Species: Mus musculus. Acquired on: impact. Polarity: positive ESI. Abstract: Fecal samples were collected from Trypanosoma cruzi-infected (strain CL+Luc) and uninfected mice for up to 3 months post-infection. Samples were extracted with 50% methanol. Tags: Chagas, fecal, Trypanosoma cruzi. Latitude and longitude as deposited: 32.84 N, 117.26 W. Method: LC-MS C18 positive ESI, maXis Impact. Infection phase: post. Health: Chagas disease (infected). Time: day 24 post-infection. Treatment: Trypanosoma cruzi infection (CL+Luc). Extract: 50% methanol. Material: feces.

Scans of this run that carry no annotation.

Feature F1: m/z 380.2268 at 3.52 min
188.152 (8), 187.149 (100), 166.090 (4), 143.124 (8), 142.128 (19), 120.086 (6), 101.076 (10), 86.103 (18), 74.067 (4)

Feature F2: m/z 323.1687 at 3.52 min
182.086 (16), 165.079 (8), 164.076 (100), 136.081 (33), 124.081 (24), 96.086 (3)

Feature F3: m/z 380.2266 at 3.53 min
215.143 (3), 188.152 (9), 187.149 (100), 169.139 (4), 166.090 (6), 143.125 (9), 142.127 (20), 124.118 (3), 120.087 (9), 101.076 (10), 86.103 (22)

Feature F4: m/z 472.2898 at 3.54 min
455.258 (19), 307.205 (15), 306.222 (13), 294.220 (13), 277.196 (25), 237.135 (12), 236.132 (84), 235.150 (14), 207.124 (13), 206.122 (100), 205.137 (16), 137.065 (20), 107.054 (13), 72.087 (11)

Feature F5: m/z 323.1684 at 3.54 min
182.086 (17), 165.078 (7), 164.075 (100), 137.085 (3), 136.081 (35), 124.081 (27)

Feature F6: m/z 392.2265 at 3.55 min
320.179 (15), 319.176 (100), 235.123 (18), 213.130 (7), 199.149 (70), 181.138 (7), 177.061 (6), 171.154 (24), 155.123 (13), 120.086 (10), 110.076 (8), 98.102 (49), 86.102 (14), 84.085 (9)

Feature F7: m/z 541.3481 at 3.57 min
541.340 (100), 539.273 (9), 425.246 (8), 393.290 (8), 375.281 (7), 278.199 (5), 277.195 (18), 236.117 (5), 220.138 (4), 207.126 (5), 206.122 (32), 205.137 (5), 171.153 (31), 100.081 (30)

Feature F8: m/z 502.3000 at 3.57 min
502.293 (50), 485.268 (10), 423.326 (8), 324.232 (16), 307.206 (21), 306.221 (16), 253.161 (7), 250.147 (8), 237.136 (18), 236.133 (100), 235.149 (19), 206.123 (4), 179.076 (5), 137.065 (19)

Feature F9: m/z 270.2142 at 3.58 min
270.210 (100), 253.201 (11), 252.201 (48), 220.173 (32), 189.130 (5), 171.123 (5), 145.106 (11), 129.073 (5), 121.105 (5), 117.074 (5), 108.084 (5), 107.054 (13), 105.076 (7), 96.087 (5)

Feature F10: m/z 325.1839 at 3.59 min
244.047 (24), 210.060 (7), 183.088 (6), 182.086 (40), 165.060 (14), 164.075 (88), 152.076 (14), 143.079 (15), 137.065 (29), 136.081 (100), 126.096 (52), 124.081 (17), 105.076 (6), 83.092 (27)

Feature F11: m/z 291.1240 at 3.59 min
243.118 (8), 188.076 (17), 171.106 (8), 170.101 (100), 169.094 (8), 168.085 (17), 156.086 (21), 155.078 (17), 146.102 (9), 146.065 (29), 145.089 (8), 144.086 (82), 143.088 (7), 130.071 (24)

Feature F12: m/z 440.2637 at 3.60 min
422.163 (21), 357.184 (34), 323.094 (38), 305.188 (29), 298.111 (15), 294.222 (22), 277.193 (31), 256.064 (37), 207.125 (17), 206.122 (100), 204.107 (44), 201.059 (66), 147.049 (88), 146.101 (17)

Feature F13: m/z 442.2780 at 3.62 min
426.252 (11), 425.243 (23), 323.095 (13), 294.221 (12), 277.195 (15), 220.136 (13), 207.126 (12), 206.122 (100), 204.106 (13), 201.060 (15), 149.064 (8), 147.049 (31), 107.055 (11), 86.103 (8)

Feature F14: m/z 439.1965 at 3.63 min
425.248 (7), 323.096 (9), 293.209 (8), 292.206 (41), 275.179 (21), 221.132 (7), 206.122 (31), 205.109 (7), 204.106 (59), 203.122 (7), 201.060 (10), 148.053 (7), 147.049 (100), 119.055 (7)

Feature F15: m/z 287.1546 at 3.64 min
287.150 (100), 216.133 (6), 215.130 (65)

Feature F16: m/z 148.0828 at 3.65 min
148.081 (57), 131.073 (7), 130.070 (70), 120.086 (17), 118.069 (9), 117.064 (6), 107.074 (7), 106.071 (100), 105.051 (15), 103.060 (45), 95.054 (5), 94.072 (17), 91.061 (8), 77.045 (6)

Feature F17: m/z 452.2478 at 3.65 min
365.143 (3), 347.131 (3), 259.169 (23), 241.158 (5), 213.165 (5), 156.071 (7), 147.090 (8), 146.087 (100), 100.082 (33), 86.102 (6)

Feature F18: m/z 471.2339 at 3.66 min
455.258 (40), 315.127 (33), 297.116 (57), 295.102 (17), 277.191 (17), 255.105 (77), 243.137 (24), 236.132 (40), 207.123 (18), 206.122 (100), 177.058 (59), 157.113 (59), 137.067 (16), 98.067 (21)

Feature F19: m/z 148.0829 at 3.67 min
148.081 (61), 146.066 (4), 131.074 (8), 130.070 (73), 128.056 (4), 120.086 (12), 118.071 (8), 107.073 (6), 106.071 (100), 105.051 (17), 103.059 (49), 95.055 (9), 94.071 (13), 77.047 (4)

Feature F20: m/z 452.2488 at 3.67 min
449.203 (4), 377.179 (4), 365.143 (5), 347.133 (6), 329.121 (4), 259.169 (21), 241.160 (5), 213.166 (4), 180.107 (7), 156.071 (7), 147.089 (8), 146.086 (100), 100.081 (34), 86.103 (10)

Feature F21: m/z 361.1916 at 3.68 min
361.186 (89), 303.179 (4), 290.170 (13), 289.165 (100), 120.086 (4)

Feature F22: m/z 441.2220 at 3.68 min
441.217 (100), 286.121 (7), 285.116 (31), 283.101 (7), 267.106 (27), 226.099 (10), 225.095 (65), 223.082 (10), 206.123 (19), 157.114 (35), 147.049 (16), 140.085 (8), 115.092 (12), 98.066 (29)

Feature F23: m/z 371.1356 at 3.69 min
303.144 (10), 237.096 (11), 216.126 (7), 167.093 (9), 166.091 (100), 161.106 (8), 159.119 (7), 149.088 (7), 148.081 (37), 147.122 (9), 131.075 (11), 105.076 (10), 97.072 (7), 84.085 (7)

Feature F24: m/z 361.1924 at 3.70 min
361.187 (68), 290.169 (13), 289.166 (100), 147.122 (4), 130.070 (3), 120.085 (3), 119.091 (3), 86.103 (7), 84.087 (3), 81.077 (3)

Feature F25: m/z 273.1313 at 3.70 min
184.079 (6), 163.062 (7), 162.060 (100), 148.082 (9), 147.122 (8), 144.050 (7), 134.066 (9), 133.107 (6), 120.083 (6), 107.091 (7), 107.054 (8), 105.077 (7), 91.061 (6), 84.088 (25)

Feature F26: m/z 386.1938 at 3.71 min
386.188 (100), 384.251 (19), 368.177 (21), 290.147 (13), 276.133 (11), 194.055 (60), 182.053 (64), 180.102 (7), 166.091 (13), 156.083 (10), 145.105 (7), 131.092 (7), 121.106 (10), 110.077 (32)

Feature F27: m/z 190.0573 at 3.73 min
163.064 (6), 162.060 (85), 145.053 (6), 144.049 (100), 117.060 (3), 116.055 (64), 89.044 (6)

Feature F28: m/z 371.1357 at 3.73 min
303.144 (4), 228.037 (13), 200.042 (4), 167.095 (6), 166.091 (100), 151.080 (3), 149.087 (4), 148.081 (40)

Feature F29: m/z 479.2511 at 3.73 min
407.228 (15), 354.231 (28), 263.143 (39), 215.143 (35), 193.127 (20), 188.152 (11), 187.149 (100), 175.116 (11), 157.106 (8), 147.122 (18), 142.128 (8), 126.027 (15), 120.086 (44), 116.076 (32)

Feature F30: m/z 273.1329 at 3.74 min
273.130 (17), 214.091 (4), 196.113 (6), 169.091 (4), 168.085 (11), 163.062 (6), 162.060 (100), 156.086 (4), 147.122 (4), 144.086 (12), 134.064 (5), 133.109 (4), 130.070 (5), 84.087 (22)

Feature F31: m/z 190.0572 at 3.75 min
163.063 (5), 162.060 (81), 145.053 (8), 144.049 (100), 117.058 (4), 116.055 (68), 89.044 (9)

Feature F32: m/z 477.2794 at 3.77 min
407.229 (15), 354.230 (10), 264.146 (6), 263.144 (35), 215.143 (27), 188.153 (13), 187.149 (100), 180.106 (9), 142.128 (6), 126.028 (5), 121.091 (5), 120.086 (42), 116.077 (30), 86.104 (6)

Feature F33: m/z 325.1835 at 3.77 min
323.237 (24), 264.106 (7), 195.119 (9), 182.085 (15), 165.079 (9), 164.075 (100), 162.059 (11), 158.065 (6), 137.113 (6), 136.081 (45), 126.098 (9), 110.076 (7), 105.075 (6), 84.086 (8)

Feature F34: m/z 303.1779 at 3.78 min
181.110 (13), 180.107 (100), 164.074 (3), 159.088 (4), 138.095 (13), 136.118 (4), 136.080 (5), 131.094 (4), 124.082 (33), 121.094 (5), 120.087 (9), 107.092 (4), 96.086 (6), 84.087 (5)

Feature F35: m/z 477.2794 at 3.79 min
375.102 (6), 264.146 (6), 263.142 (38), 216.145 (7), 215.143 (36), 188.150 (13), 187.149 (100), 180.109 (12), 156.082 (7), 130.056 (39), 121.089 (7), 120.086 (46), 116.077 (32), 86.102 (11)

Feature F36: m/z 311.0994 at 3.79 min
265.091 (11), 248.085 (15), 247.080 (100), 237.094 (10), 229.075 (7), 228.052 (12), 223.081 (7), 219.085 (22), 191.090 (7), 163.063 (7), 145.068 (10), 140.076 (7), 121.034 (8), 107.054 (17)

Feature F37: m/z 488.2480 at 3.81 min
488.241 (22), 295.170 (15), 170.122 (9), 167.059 (11), 166.055 (100), 148.044 (4), 138.060 (24), 126.061 (9), 122.065 (15), 120.085 (5), 108.050 (10), 86.102 (4)

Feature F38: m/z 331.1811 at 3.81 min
331.177 (100), 260.159 (12), 259.156 (98), 146.065 (4)

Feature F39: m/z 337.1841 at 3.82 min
182.086 (23), 165.078 (9), 164.075 (100), 137.084 (3), 136.081 (24), 124.081 (14)

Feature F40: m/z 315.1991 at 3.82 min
315.195 (43), 272.167 (8), 271.170 (49), 269.191 (9), 225.164 (7), 183.121 (7), 157.105 (8), 156.106 (32), 154.091 (9), 140.076 (100), 133.105 (8), 126.094 (9), 120.085 (8), 112.081 (46)

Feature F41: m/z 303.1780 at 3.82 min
257.133 (7), 243.092 (5), 181.110 (6), 180.106 (100), 173.103 (10), 147.086 (7), 145.105 (9), 138.096 (10), 133.070 (16), 124.081 (23), 121.094 (6), 120.087 (11), 107.090 (6), 84.088 (7)

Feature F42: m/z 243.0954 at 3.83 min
243.092 (57), 217.084 (6), 216.081 (67), 200.087 (12), 199.074 (8), 198.071 (80), 173.094 (7), 172.092 (100), 170.076 (28), 157.071 (5), 145.081 (20), 130.070 (11), 118.070 (5), 103.060 (5)

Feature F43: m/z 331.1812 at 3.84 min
315.200 (6), 287.204 (17), 269.194 (34), 260.159 (10), 259.209 (10), 259.155 (100), 257.193 (5), 251.183 (16), 241.199 (18), 211.152 (9), 159.122 (5), 145.107 (7), 137.101 (11), 109.107 (6)

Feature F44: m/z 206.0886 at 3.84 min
147.068 (7), 146.065 (100), 145.071 (5), 132.049 (12), 129.056 (3), 128.054 (28), 118.070 (4)

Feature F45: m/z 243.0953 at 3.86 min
243.092 (55), 217.084 (5), 216.081 (65), 200.087 (14), 199.074 (8), 198.071 (83), 190.102 (6), 173.094 (7), 172.092 (100), 170.076 (31), 157.069 (6), 145.081 (20), 130.070 (13), 118.071 (6)

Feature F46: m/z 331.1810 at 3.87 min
331.176 (100), 287.204 (10), 273.171 (6), 269.193 (13), 260.160 (11), 259.155 (98), 251.181 (6), 241.199 (9), 211.152 (5), 171.122 (5), 145.106 (5), 137.101 (6), 119.091 (4), 105.076 (4)

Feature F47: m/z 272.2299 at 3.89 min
255.218 (13), 254.215 (100), 222.189 (26), 168.085 (4), 144.086 (3), 105.075 (4), 95.091 (7), 91.060 (3), 81.077 (6), 70.073 (4)

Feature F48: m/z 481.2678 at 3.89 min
357.249 (29), 356.246 (100), 355.262 (16), 337.255 (14), 302.146 (27), 269.180 (23), 231.166 (40), 225.166 (16), 180.107 (17), 167.148 (20), 149.137 (21), 144.108 (17), 126.027 (51), 85.034 (27)

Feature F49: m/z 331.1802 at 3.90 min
331.176 (76), 287.207 (10), 273.093 (12), 269.195 (10), 260.157 (10), 259.155 (59), 241.199 (10), 159.123 (18), 149.063 (11), 145.107 (15), 137.101 (11), 137.066 (10), 131.091 (9), 123.049 (100)

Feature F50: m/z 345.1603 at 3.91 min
345.155 (95), 327.097 (5), 309.091 (10), 299.104 (8), 287.150 (15), 281.091 (5), 274.141 (12), 273.135 (100), 272.221 (4), 215.131 (5), 184.100 (6), 166.091 (13), 147.123 (9), 137.066 (4)

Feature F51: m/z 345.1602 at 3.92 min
345.155 (89), 327.100 (8), 309.091 (11), 299.104 (7), 287.151 (7), 275.144 (5), 274.138 (10), 273.134 (100), 215.131 (6), 184.102 (8), 166.092 (12), 149.103 (5), 123.050 (5), 105.075 (6)

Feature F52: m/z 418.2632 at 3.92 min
347.168 (9), 294.162 (10), 260.172 (21), 259.168 (100), 241.161 (18), 215.143 (15), 213.164 (13), 180.107 (15), 169.138 (9), 159.097 (9), 158.123 (22), 132.107 (19), 101.084 (9), 100.082 (55)

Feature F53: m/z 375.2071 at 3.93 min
375.202 (69), 304.185 (12), 303.182 (100), 268.104 (3)

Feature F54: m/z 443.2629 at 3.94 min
443.257 (5), 296.208 (7), 295.205 (34), 279.183 (5), 278.179 (24), 277.195 (8), 207.125 (14), 206.122 (100), 149.065 (5), 130.128 (24), 107.055 (17)

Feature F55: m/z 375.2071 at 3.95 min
375.202 (84), 304.185 (11), 303.181 (100)

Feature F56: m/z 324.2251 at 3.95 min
193.127 (20), 175.116 (30), 157.109 (13), 151.116 (14), 151.081 (17), 149.101 (30), 147.122 (46), 133.106 (100), 131.090 (51), 119.090 (25), 105.075 (58), 93.075 (16), 91.060 (27), 86.102 (43)

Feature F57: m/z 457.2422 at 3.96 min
310.189 (10), 309.184 (47), 293.163 (5), 292.159 (19), 291.173 (12), 207.125 (16), 206.122 (100), 180.107 (9), 149.064 (4), 144.107 (28), 143.123 (14), 126.097 (28), 125.111 (4), 107.055 (15)

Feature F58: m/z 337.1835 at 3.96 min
323.164 (4), 182.085 (18), 181.103 (7), 165.077 (7), 164.076 (100), 136.081 (30), 124.081 (15)

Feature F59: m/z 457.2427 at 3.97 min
457.237 (7), 310.188 (11), 309.185 (42), 292.159 (23), 291.174 (15), 207.127 (14), 206.122 (100), 180.107 (13), 149.064 (5), 144.107 (31), 143.124 (16), 126.097 (35), 125.113 (5), 107.055 (21)

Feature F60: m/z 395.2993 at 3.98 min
395.294 (35), 377.283 (100), 361.287 (36), 360.256 (22), 359.271 (38), 342.247 (44), 255.177 (42), 253.165 (25), 180.106 (21), 175.081 (20), 167.075 (26), 149.138 (25), 149.065 (36), 121.107 (21)
